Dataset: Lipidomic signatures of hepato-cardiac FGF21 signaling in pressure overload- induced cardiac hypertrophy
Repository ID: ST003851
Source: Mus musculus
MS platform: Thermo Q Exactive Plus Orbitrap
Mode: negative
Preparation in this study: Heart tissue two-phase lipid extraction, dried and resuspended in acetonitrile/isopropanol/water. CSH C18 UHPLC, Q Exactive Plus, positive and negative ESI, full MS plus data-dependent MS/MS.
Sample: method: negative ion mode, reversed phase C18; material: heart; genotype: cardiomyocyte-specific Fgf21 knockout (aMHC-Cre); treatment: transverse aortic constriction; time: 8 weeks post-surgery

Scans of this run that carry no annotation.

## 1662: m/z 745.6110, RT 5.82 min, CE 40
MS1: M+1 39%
```
279.233 100.0
78.957 65.6
327.235 45.0
255.234 39.3
699.599 29.4
328.238 23.3
96.973 19.9
550.237 19.2
```

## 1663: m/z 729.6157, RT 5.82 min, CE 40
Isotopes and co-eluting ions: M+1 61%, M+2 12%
```
279.232 100.0
255.234 58.0
78.958 25.7
508.035 18.8
167.012 16.5
116.021 15.8
551.771 15.2
```

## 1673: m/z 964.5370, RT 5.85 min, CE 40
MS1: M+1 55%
```
115.919 100.0
158.975 26.5
```

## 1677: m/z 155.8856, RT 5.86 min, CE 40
```
155.886 100.0
139.891 9.4
85.028 0.5
```

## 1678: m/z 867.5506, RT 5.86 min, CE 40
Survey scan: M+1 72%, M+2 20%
```
61.987 100.0
```

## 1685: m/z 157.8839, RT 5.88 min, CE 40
```
157.884 100.0
116.070 20.8
58.028 12.8
141.889 10.5
114.091 5.0
115.920 4.7
140.071 4.7
98.060 3.6
113.925 2.1
112.076 1.6
125.928 1.1
107.036 1.0
142.890 0.9
105.916 0.8
109.107 0.8
```

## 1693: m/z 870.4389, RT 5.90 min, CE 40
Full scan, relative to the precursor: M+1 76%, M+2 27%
```
78.957 100.0
196.894 39.0
99.924 31.7
526.204 25.7
179.891 25.2
870.439 23.4
115.919 14.4
399.232 12.1
852.427 12.1
180.899 11.5
810.392 11.2
61.987 8.9
141.959 8.7
114.948 6.3
866.399 5.7
542.195 5.2
544.213 4.5
205.932 4.4
```

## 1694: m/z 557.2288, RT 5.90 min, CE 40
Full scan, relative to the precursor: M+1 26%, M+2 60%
```
156.894 100.0
525.239 42.0
155.886 14.1
172.889 5.4
```

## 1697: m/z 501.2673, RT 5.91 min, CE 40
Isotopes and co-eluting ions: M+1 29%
```
99.924 100.0
116.927 54.7
115.919 15.9
132.922 8.5
```

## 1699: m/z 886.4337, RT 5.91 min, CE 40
```
78.957 100.0
526.203 86.3
196.894 48.4
179.891 39.3
116.927 36.6
180.899 20.7
115.920 13.3
99.924 13.2
219.923 10.7
544.216 10.6
177.912 8.2
854.447 5.6
62.963 4.6
178.883 4.5
119.984 4.4
399.232 4.3
262.966 4.1
204.924 3.6
```

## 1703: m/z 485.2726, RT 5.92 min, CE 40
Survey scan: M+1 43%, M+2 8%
```
115.919 100.0
116.927 99.2
485.274 12.8
99.924 8.8
```

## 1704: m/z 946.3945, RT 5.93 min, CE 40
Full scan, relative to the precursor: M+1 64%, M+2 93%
```
914.405 100.0
78.958 53.7
240.860 29.4
586.162 22.8
160.892 22.3
239.862 16.7
159.893 9.4
143.889 8.4
223.857 8.3
144.897 7.6
255.847 7.0
185.923 5.4
257.175 4.8
175.878 4.6
467.733 4.4
391.120 4.3
211.022 4.1
206.853 3.9
```

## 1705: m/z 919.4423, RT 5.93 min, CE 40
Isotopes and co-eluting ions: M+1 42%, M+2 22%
```
78.958 100.0
563.205 36.4
827.426 19.5
139.906 14.1
519.216 13.3
270.966 12.5
112.984 12.3
460.284 11.3
214.940 10.8
461.288 10.1
535.213 9.8
823.621 6.7
140.011 5.8
524.501 5.6
186.177 5.6
222.999 5.0
68.994 4.8
181.189 4.6
```

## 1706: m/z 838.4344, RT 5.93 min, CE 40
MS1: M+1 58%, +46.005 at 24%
```
78.957 100.0
279.232 87.7
838.433 74.8
196.895 46.4
179.891 39.4
99.924 34.7
778.385 33.3
115.919 30.6
152.995 28.1
355.267 17.5
820.420 15.2
706.976 13.6
639.112 13.5
303.234 12.3
310.266 12.2
539.931 12.1
```

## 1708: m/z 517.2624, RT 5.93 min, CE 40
```
116.927 100.0
115.920 86.0
99.924 17.0
288.020 9.1
264.991 9.0
418.345 8.5
250.205 7.7
```

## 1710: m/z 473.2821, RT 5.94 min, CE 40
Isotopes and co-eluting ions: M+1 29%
```
473.282 100.0
205.159 19.2
457.252 12.1
421.827 2.5
141.181 2.3
179.784 1.9
51.902 1.9
```

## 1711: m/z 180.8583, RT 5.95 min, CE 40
```
180.858 100.0
136.982 20.0
163.887 16.5
92.992 16.4
164.895 8.4
79.956 7.9
68.994 5.5
161.001 3.7
132.989 3.0
140.995 2.5
117.015 1.8
94.993 1.8
104.995 1.5
74.095 1.4
```

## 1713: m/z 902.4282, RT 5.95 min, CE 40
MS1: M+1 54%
```
78.958 100.0
196.894 45.3
179.891 44.8
205.932 23.7
526.206 14.7
99.924 12.6
96.958 12.5
```

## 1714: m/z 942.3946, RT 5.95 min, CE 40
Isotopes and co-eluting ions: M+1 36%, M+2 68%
```
910.408 100.0
78.958 63.3
236.861 49.1
156.894 34.7
582.162 20.2
251.850 10.4
908.606 9.6
776.251 9.5
927.191 9.1
76.005 9.1
236.163 8.9
139.891 8.9
87.964 8.6
73.082 8.4
67.006 7.8
74.038 7.8
```

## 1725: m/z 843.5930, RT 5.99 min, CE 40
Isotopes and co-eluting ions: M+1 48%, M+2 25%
```
115.919 100.0
158.975 21.6
315.814 4.0
611.137 3.7
647.957 3.4
```

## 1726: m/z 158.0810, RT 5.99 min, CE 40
```
115.919 100.0
116.070 25.3
58.028 22.5
158.081 11.2
114.091 6.7
141.889 5.8
140.071 5.5
116.927 4.4
98.060 3.8
100.932 3.7
```

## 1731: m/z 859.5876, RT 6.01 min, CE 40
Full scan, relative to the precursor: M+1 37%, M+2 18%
```
115.919 100.0
158.975 28.7
631.430 3.7
193.781 3.0
```

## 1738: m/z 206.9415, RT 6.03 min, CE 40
```
164.895 100.0
206.942 9.5
166.992 9.4
186.998 9.1
174.860 9.1
116.994 8.1
118.992 7.7
162.981 7.0
92.994 6.9
75.002 3.8
148.899 3.3
```

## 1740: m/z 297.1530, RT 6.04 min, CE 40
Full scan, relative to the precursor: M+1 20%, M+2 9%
```
297.153 100.0
183.011 51.5
197.027 5.2
62.963 5.1
256.984 3.7
184.019 3.1
228.989 3.0
248.996 1.9
276.989 1.8
70.082 1.6
```

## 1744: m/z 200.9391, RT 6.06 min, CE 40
```
158.892 100.0
99.924 19.1
200.939 14.5
180.991 8.2
142.897 5.3
159.893 4.4
132.989 4.2
160.985 3.6
181.007 3.4
130.050 3.3
116.995 3.1
```

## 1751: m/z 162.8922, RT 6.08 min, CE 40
```
162.893 100.0
92.994 7.5
145.890 6.1
142.992 4.4
118.992 1.6
68.994 0.8
91.018 0.8
94.993 0.6
121.040 0.6
```

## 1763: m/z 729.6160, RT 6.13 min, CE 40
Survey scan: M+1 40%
```
415.547 100.0
131.179 86.4
705.019 84.2
97.371 79.3
51.754 77.9
65.638 76.3
169.005 75.1
105.348 71.2
61.843 69.7
```

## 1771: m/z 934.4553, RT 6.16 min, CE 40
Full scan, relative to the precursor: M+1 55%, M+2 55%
```
196.894 100.0
78.957 91.8
830.419 43.4
179.891 30.9
99.924 21.5
180.900 19.5
283.265 16.8
141.958 12.2
651.781 9.7
152.994 9.3
596.343 9.3
115.919 9.0
202.837 8.6
553.043 8.5
180.036 8.2
82.074 6.8
138.971 6.8
```

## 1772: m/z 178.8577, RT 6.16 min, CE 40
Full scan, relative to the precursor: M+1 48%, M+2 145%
```
178.858 100.0
161.884 21.6
162.892 12.2
92.994 3.9
90.997 2.7
159.005 2.7
134.986 2.3
116.920 1.7
158.987 1.6
97.046 1.4
130.991 1.3
128.851 1.3
```

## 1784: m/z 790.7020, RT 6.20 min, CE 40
```
78.958 100.0
327.234 76.8
255.233 76.7
703.671 68.0
421.414 36.0
283.243 35.4
152.995 32.8
281.249 29.2
154.002 14.5
480.310 14.3
439.430 13.7
417.240 12.3
714.646 10.6
61.987 10.4
564.710 9.7
587.305 9.3
399.487 8.6
400.256 8.3
```

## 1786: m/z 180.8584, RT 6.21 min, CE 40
```
180.858 100.0
163.887 4.8
136.982 3.0
164.895 2.6
92.993 2.4
68.994 2.2
161.001 1.9
79.956 1.8
160.985 1.7
132.989 1.7
140.995 1.6
94.992 1.4
137.059 1.2
139.075 1.1
126.902 0.8
```

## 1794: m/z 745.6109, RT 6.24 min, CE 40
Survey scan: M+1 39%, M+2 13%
```
503.995 100.0
728.906 93.4
245.952 85.1
210.952 80.9
101.137 78.9
155.852 78.2
```

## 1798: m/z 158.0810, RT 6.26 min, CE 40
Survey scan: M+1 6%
```
115.919 100.0
116.070 24.8
58.028 19.0
158.081 10.2
114.091 5.6
140.071 5.1
116.927 4.9
141.889 3.1
99.924 3.1
```

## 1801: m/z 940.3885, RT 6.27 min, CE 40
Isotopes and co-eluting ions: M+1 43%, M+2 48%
```
115.919 100.0
908.398 65.1
78.957 36.3
242.861 32.0
162.893 26.5
158.974 20.8
580.162 13.1
241.861 6.7
255.232 6.5
670.413 6.3
401.121 6.1
197.099 5.7
215.177 5.6
215.234 5.5
146.899 5.4
116.927 5.3
476.132 5.2
```

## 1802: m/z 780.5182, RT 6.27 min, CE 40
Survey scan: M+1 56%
```
303.233 100.0
780.518 35.5
78.957 30.2
142.189 8.6
117.917 8.0
```

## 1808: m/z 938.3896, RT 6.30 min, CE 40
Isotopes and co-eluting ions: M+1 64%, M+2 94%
```
906.402 100.0
78.958 60.9
160.892 37.5
240.860 37.5
239.861 23.7
159.893 16.0
638.171 12.3
636.706 10.7
299.277 10.6
315.253 10.1
509.903 9.7
105.854 9.4
65.909 9.0
111.084 8.4
65.940 7.8
```

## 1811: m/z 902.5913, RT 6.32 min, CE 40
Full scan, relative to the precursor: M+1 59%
```
327.234 100.0
307.265 75.4
842.564 49.3
78.957 24.5
283.240 21.6
680.124 20.2
193.167 15.5
226.002 15.1
89.961 14.1
72.965 12.9
```

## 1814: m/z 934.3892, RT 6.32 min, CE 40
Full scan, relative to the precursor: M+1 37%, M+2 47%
```
902.398 100.0
236.861 65.7
78.957 63.8
156.894 41.5
731.470 13.3
574.150 13.2
140.899 13.0
792.043 12.3
452.441 11.2
165.893 11.2
181.927 11.2
198.909 10.9
262.853 10.4
155.116 10.4
```

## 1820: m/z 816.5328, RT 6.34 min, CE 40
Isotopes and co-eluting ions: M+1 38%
```
303.232 100.0
766.543 56.0
255.234 44.9
78.958 31.9
281.248 24.8
514.187 20.6
90.121 20.1
78.935 17.7
71.054 16.9
```

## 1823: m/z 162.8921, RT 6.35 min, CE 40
```
162.893 100.0
92.994 6.6
145.890 6.4
142.992 3.9
91.017 1.2
116.920 1.2
60.058 1.0
```

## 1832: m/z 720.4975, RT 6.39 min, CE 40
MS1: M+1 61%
```
301.217 100.0
78.958 31.3
720.500 21.7
257.228 15.7
436.285 13.4
418.276 6.6
59.012 6.3
239.240 4.9
54.004 4.0
203.179 4.0
122.155 3.8
234.978 3.8
390.670 3.8
390.907 3.6
279.890 3.6
196.801 3.6
231.736 3.5
93.105 3.3
```

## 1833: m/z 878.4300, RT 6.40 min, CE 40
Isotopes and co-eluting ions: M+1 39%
```
78.957 100.0
518.199 61.0
818.563 37.1
196.894 36.1
331.265 34.7
279.233 32.6
179.892 31.6
115.919 22.1
116.927 21.9
590.198 18.2
180.899 14.1
255.235 14.1
328.239 12.0
561.141 11.4
313.178 10.1
```

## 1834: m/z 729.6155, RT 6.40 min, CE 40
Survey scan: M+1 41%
```
198.080 100.0
479.390 100.0
523.738 95.7
68.011 92.4
```

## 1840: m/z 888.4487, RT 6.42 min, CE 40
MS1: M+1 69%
```
78.957 100.0
196.894 34.3
544.214 30.3
281.248 28.8
99.924 26.6
179.891 25.9
888.443 23.9
152.995 14.9
115.919 14.0
870.442 12.7
196.037 11.2
828.408 10.8
180.899 9.9
114.948 9.1
96.968 7.7
241.012 7.0
141.958 6.5
677.010 6.5
```

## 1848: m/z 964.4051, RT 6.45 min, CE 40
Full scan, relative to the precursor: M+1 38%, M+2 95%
```
932.419 100.0
78.957 51.5
240.859 40.3
160.892 30.8
239.860 17.7
159.892 12.7
604.177 11.8
425.138 10.0
281.251 9.6
152.995 7.6
550.238 7.5
110.018 7.3
643.354 7.0
172.073 7.0
180.986 6.7
```

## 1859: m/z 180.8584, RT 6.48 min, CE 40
```
180.858 100.0
163.887 6.1
164.895 4.2
136.983 3.2
161.002 3.0
79.956 1.9
132.990 1.8
92.992 1.6
140.995 1.5
137.023 0.9
133.160 0.9
```

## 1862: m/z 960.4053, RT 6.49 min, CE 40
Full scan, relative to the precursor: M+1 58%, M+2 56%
```
928.420 100.0
236.862 74.2
78.957 53.9
156.894 45.8
600.176 17.7
467.126 12.7
281.249 10.9
199.921 10.2
652.050 9.7
261.896 9.5
122.000 8.6
940.946 8.0
214.233 7.6
```

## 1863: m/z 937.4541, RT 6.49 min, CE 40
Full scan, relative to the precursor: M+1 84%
```
78.958 100.0
581.214 31.1
553.222 18.8
196.038 15.6
281.249 13.9
252.957 13.1
537.233 12.0
270.966 11.7
155.902 9.1
845.433 8.9
539.612 8.8
905.403 8.3
478.294 8.1
203.151 8.0
537.311 7.7
161.986 6.5
139.905 6.4
130.053 6.3
```

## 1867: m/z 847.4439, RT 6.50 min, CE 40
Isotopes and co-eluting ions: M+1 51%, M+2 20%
```
847.445 100.0
78.958 90.4
115.919 41.0
179.892 33.6
196.894 29.6
116.927 21.9
255.234 19.4
99.924 15.8
281.250 11.8
152.995 10.2
180.899 9.7
236.927 8.6
438.170 5.6
756.399 5.0
135.156 4.7
261.026 4.5
295.243 4.2
139.158 4.1
```

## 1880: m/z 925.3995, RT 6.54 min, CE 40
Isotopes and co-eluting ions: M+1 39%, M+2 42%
```
875.397 100.0
242.860 77.1
78.958 54.3
162.892 43.2
255.235 12.3
920.247 11.6
241.863 11.3
69.974 9.1
83.875 9.1
260.098 8.8
```

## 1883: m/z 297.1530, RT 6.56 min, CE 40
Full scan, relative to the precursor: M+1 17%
```
297.153 100.0
183.011 51.6
197.027 7.1
62.963 3.2
228.990 3.0
256.984 2.7
276.990 2.6
79.956 2.5
209.003 2.2
169.007 1.9
212.998 1.8
168.988 1.7
```

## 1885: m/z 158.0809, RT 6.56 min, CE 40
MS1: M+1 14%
```
115.919 100.0
116.070 15.6
58.028 12.5
158.081 7.5
100.932 4.0
114.091 4.0
116.927 4.0
140.070 3.1
```

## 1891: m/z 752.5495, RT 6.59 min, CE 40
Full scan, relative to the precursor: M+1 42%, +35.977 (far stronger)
```
281.249 100.0
255.233 72.7
752.551 71.0
78.958 21.7
158.026 12.3
176.038 4.5
391.228 4.1
152.995 3.6
```

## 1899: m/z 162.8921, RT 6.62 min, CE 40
```
162.893 100.0
92.994 7.8
145.890 7.0
142.991 3.7
118.992 1.2
94.992 1.1
119.049 1.0
114.998 0.9
68.994 0.8
91.017 0.7
67.985 0.7
```

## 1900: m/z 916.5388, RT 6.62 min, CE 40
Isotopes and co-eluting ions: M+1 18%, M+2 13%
```
115.919 100.0
158.975 25.8
70.008 3.7
```

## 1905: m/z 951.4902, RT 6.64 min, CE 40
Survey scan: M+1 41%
```
149.936 100.0
90.932 96.6
91.930 87.3
90.922 49.1
193.926 33.3
93.945 30.7
501.087 17.1
351.300 16.9
115.919 16.9
193.902 16.4
82.908 14.9
363.914 13.6
```

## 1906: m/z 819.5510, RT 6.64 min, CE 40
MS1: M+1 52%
```
61.987 100.0
70.142 4.3
148.473 3.5
```

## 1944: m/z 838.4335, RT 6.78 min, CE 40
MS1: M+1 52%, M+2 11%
```
78.958 100.0
838.437 50.2
255.234 43.1
196.895 31.1
778.385 29.4
152.995 25.4
751.522 22.0
99.924 21.7
141.959 19.4
115.919 17.2
114.948 16.3
179.892 14.9
180.900 13.9
303.236 13.2
820.417 12.5
571.641 10.2
137.173 9.1
```

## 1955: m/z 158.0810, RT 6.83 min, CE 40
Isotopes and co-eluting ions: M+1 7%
```
115.919 100.0
116.070 25.1
58.028 21.1
158.081 9.4
140.071 6.6
114.091 6.3
116.927 3.6
98.060 3.3
141.889 3.2
```

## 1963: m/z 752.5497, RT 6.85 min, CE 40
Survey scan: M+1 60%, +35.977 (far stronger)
```
281.248 100.0
752.551 57.1
255.234 48.5
681.335 15.6
277.154 11.8
450.693 10.7
```

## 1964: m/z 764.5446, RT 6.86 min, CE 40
```
329.249 100.0
255.233 79.2
303.233 25.5
241.218 24.8
78.958 22.5
281.249 12.7
704.524 11.0
140.011 8.3
452.279 8.2
196.037 5.9
285.260 4.9
59.012 3.1
478.293 3.1
```

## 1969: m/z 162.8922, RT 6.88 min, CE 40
```
162.893 100.0
92.994 7.3
145.890 6.4
142.992 4.6
118.992 1.9
94.993 1.2
91.017 1.0
135.044 0.7
70.992 0.6
87.893 0.5
99.004 0.5
```

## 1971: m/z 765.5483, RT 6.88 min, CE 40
```
255.233 100.0
329.249 99.7
330.253 93.7
256.236 50.3
78.958 49.2
303.233 40.1
304.236 35.0
241.218 27.5
281.249 23.7
705.528 21.3
140.011 19.6
242.221 15.9
282.252 15.6
59.012 8.7
453.280 8.4
196.038 7.7
452.276 6.3
479.295 4.7
```

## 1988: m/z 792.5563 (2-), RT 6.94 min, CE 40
```
792.555 100.0
327.233 52.4
482.326 11.3
283.241 9.6
255.233 9.0
140.011 7.7
329.250 7.6
279.232 7.1
742.547 7.1
464.317 6.6
283.268 6.5
301.218 6.3
303.235 6.1
332.267 5.5
281.246 5.5
282.252 4.9
214.477 4.6
331.268 4.5
```

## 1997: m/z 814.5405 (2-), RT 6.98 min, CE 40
```
327.233 100.0
814.545 96.5
307.264 91.0
283.242 23.2
504.309 21.7
140.010 15.1
888.067 10.2
287.311 10.1
115.920 9.6
122.796 7.6
128.994 7.3
```

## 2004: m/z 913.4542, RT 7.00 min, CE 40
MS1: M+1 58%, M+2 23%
```
78.958 100.0
581.219 26.5
196.037 16.7
537.226 13.9
821.435 10.9
603.204 8.8
281.249 7.5
140.011 7.4
769.064 6.8
479.303 6.7
309.747 6.4
227.833 6.3
214.941 5.6
```

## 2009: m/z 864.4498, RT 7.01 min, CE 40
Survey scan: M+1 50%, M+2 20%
```
78.958 100.0
327.233 53.2
196.894 41.3
804.562 39.7
864.447 36.9
281.249 29.6
269.249 27.5
99.924 25.0
179.891 19.2
152.995 18.0
804.416 16.4
283.242 14.4
115.919 14.1
846.427 12.0
328.238 11.9
141.959 10.8
284.250 10.7
659.680 10.2
```

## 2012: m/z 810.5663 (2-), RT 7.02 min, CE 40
```
750.546 100.0
303.232 76.0
283.264 32.0
723.498 24.8
152.995 20.2
464.315 10.8
419.259 10.3
259.243 7.6
437.268 4.5
224.070 4.3
239.239 3.8
1474.920 3.6
1277.906 3.3
```

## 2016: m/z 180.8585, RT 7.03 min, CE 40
```
180.858 100.0
163.887 8.6
164.895 5.8
136.982 5.1
92.992 4.9
68.994 3.9
132.990 2.9
160.985 2.8
140.995 2.2
79.956 2.1
137.060 1.4
116.994 1.4
161.001 1.3
94.993 1.3
120.842 1.2
149.870 1.1
```

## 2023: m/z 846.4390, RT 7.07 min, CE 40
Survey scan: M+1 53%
```
78.958 100.0
196.894 49.1
179.891 32.8
99.924 30.3
846.439 27.6
502.206 26.9
115.919 19.8
239.239 15.4
375.233 14.4
828.430 13.6
786.393 13.2
180.899 8.1
141.959 8.0
114.948 7.6
459.158 4.7
116.927 4.5
536.205 4.5
152.994 4.4
```

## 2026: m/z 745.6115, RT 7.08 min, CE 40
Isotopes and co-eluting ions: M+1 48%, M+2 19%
```
327.234 100.0
283.243 32.4
78.957 28.2
436.282 21.0
699.607 11.4
648.056 10.9
259.113 8.5
146.189 7.6
196.038 7.5
606.566 7.2
123.148 7.0
```

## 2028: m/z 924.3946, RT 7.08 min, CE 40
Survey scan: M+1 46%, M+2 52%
```
892.405 100.0
78.958 60.5
242.860 46.3
162.892 25.1
115.919 22.5
241.861 13.2
564.165 13.2
257.849 11.7
239.240 8.9
145.889 8.4
171.893 8.2
161.894 7.1
892.234 6.5
267.894 6.1
122.000 6.0
657.548 5.9
177.880 5.3
598.185 5.3
```

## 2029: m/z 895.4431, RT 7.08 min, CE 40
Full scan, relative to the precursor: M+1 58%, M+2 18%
```
78.957 100.0
539.207 51.9
511.211 31.8
803.429 23.9
495.219 23.2
139.907 18.5
436.284 15.0
437.285 10.1
493.201 9.8
671.900 8.9
457.884 8.3
196.038 8.2
603.950 8.2
240.243 8.1
214.940 7.8
123.975 7.6
115.921 6.9
62.962 5.8
```

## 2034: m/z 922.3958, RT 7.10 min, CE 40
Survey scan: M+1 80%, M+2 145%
```
890.405 100.0
78.958 56.6
240.859 35.8
160.892 25.8
562.164 18.9
239.861 16.9
159.893 11.4
223.856 8.7
144.897 7.9
239.239 6.1
255.846 5.7
222.858 5.2
185.925 4.6
202.936 4.5
143.889 4.4
721.237 3.9
115.138 3.6
66.887 3.2
```
